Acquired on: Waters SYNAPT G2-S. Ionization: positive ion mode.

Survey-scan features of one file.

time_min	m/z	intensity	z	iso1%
13.71	295.836	2.9e2	-	-
13.71	173.870	2.9e2	-	-
13.71	390.817	2.5e2	-	-
13.71	106.992	2.0e2	-	-
13.77	145.930	1.5e3	-	-
13.77	192.923	1.5e3	2	14
13.77	101.940	1.5e3	-	-
13.77	247.892	1.3e3	-	-
13.77	217.859	9.0e2	-	-
13.77	279.864	8.8e2	-	-
13.77	201.956	7.6e2	-	-
13.77	246.862	6.5e2	-	-
13.77	260.862	6.1e2	-	-
13.77	152.921	4.9e2	-	-
13.77	142.930	3.4e2	-	-
13.77	196.410	3.4e2	-	-
13.77	183.959	3.4e2	-	-
13.77	187.405	3.3e2	-	-
13.77	201.865	3.2e2	-	-
13.77	178.911	3.0e2	-	-
13.77	251.902	3.0e2	-	-
13.77	140.971	2.9e2	-	-
13.77	312.840	2.7e2	-	-
13.77	318.793	2.5e2	-	-
13.77	119.089	2.1e2	-	-
13.77	263.872	1.9e2	-	-
13.84	303.883	1.6e3	-	-
13.84	275.888	1.6e3	-	-
13.84	135.992	1.3e3	-	-
13.84	218.867	1.2e3	-	-
13.84	234.862	1.2e3	-	-
13.84	276.884	1.1e3	-	-
13.84	197.910	8.6e2	-	-
13.84	392.812	8.4e2	-	-
13.84	172.862	8.3e2	-	-
13.84	322.888	7.8e2	-	-
13.84	191.933	7.5e2	-	-
13.84	453.784	6.9e2	-	-
13.84	219.898	6.8e2	-	-
13.84	102.013	6.7e2	-	-
13.84	149.955	6.0e2	-	-
13.84	186.956	5.8e2	-	-
13.84	194.928	5.1e2	-	-
13.84	188.937	5.0e2	-	-
13.84	396.791	4.9e2	-	-
13.84	115.939	4.5e2	-	-
13.84	124.976	4.0e2	-	-
13.84	131.963	3.6e2	-	-
13.84	408.784	3.6e2	-	-
13.84	174.878	3.5e2	-	-
13.84	171.419	3.3e2	-	-
13.84	250.954	3.3e2	-	-
13.84	280.869	3.1e2	-	-
13.84	157.961	2.4e2	-	-
13.84	263.901	2.3e2	-	-
13.84	412.766	2.2e2	-	-
13.84	220.925	1.9e2	-	-
13.84	252.827	1.8e2	-	-
13.90	201.887	1.7e3	-	-
13.90	193.917	9.9e2	-	-
13.90	100.932	6.5e2	-	-
13.90	173.982	6.0e2	-	-
13.90	193.930	6.0e2	-	-
13.90	219.895	6.0e2	-	-
13.90	392.815	5.5e2	-	-
13.90	219.929	5.5e2	-	-
13.90	153.911	4.9e2	-	-
13.90	231.913	3.6e2	-	-
13.90	263.855	3.6e2	-	-
13.90	280.865	3.3e2	-	-
13.90	425.781	3.1e2	-	-
13.90	301.887	2.9e2	-	-
13.90	255.945	2.7e2	-	-
13.90	104.959	2.4e2	-	-
13.90	202.427	2.0e2	-	-
13.90	235.875	2.0e2	-	-
13.90	386.837	1.9e2	-	-
13.98	181.933	1.6e3	-	-
13.98	411.756	1.0e3	1	27
13.98	149.907	9.0e2	-	-
13.98	238.936	5.2e2	-	-
13.98	414.268	4.5e2	-	-
13.98	169.933	4.1e2	-	-
13.98	228.886	3.5e2	-	-
13.98	172.409	3.2e2	-	-
13.98	231.893	2.9e2	-	-
13.98	128.951	2.7e2	-	-
13.98	247.882	2.4e2	-	-
13.98	259.860	1.5e2	-	-
13.98	206.950	1.4e2	-	-
14.04	367.826	5.8e2	-	-
14.04	135.945	2.2e2	-	-
14.04	234.918	1.7e2	-	-
14.04	174.939	1.7e2	-	-
14.11	116.951	9.8e2	-	-
14.11	150.915	5.0e2	-	-
14.11	276.879	4.4e2	-	-
14.11	157.896	2.3e2	-	-
14.17	213.923	9.8e2	-	-
14.17	233.878	3.4e2	-	-
14.17	114.963	3.4e2	-	-
14.17	361.822	3.1e2	-	-
14.17	177.968	2.9e2	-	-
14.17	197.916	2.7e2	-	-
14.17	402.808	2.6e2	-	-
14.17	210.943	2.3e2	-	-
14.17	260.858	2.1e2	-	-
14.17	325.055	1.6e2	-	-
14.17	173.961	1.6e2	-	-
14.23	237.943	3.4e2	-	-
14.23	343.810	3.2e2	-	-
14.23	270.914	3.1e2	-	-
14.23	169.907	3.0e2	-	-
14.23	408.853	2.0e2	-	-
14.23	260.890	1.9e2	-	-
14.23	183.924	1.8e2	-	-
14.23	297.877	1.7e2	-	-
14.23	334.822	1.3e2	-	-
14.31	274.891	1.8e2	-	-
14.31	169.914	1.7e2	-	-
14.36	261.908	2.5e2	-	-
14.36	335.853	1.8e2	-	-
14.36	379.784	1.7e2	-	-
14.44	375.851	2.5e2	-	-
14.44	235.940	1.5e2	-	-
14.44	129.015	1.4e2	-	-
14.50	309.176	2.4e2	-	-
14.57	182.965	1.6e2	-	-
14.63	211.926	2.1e2	-	-
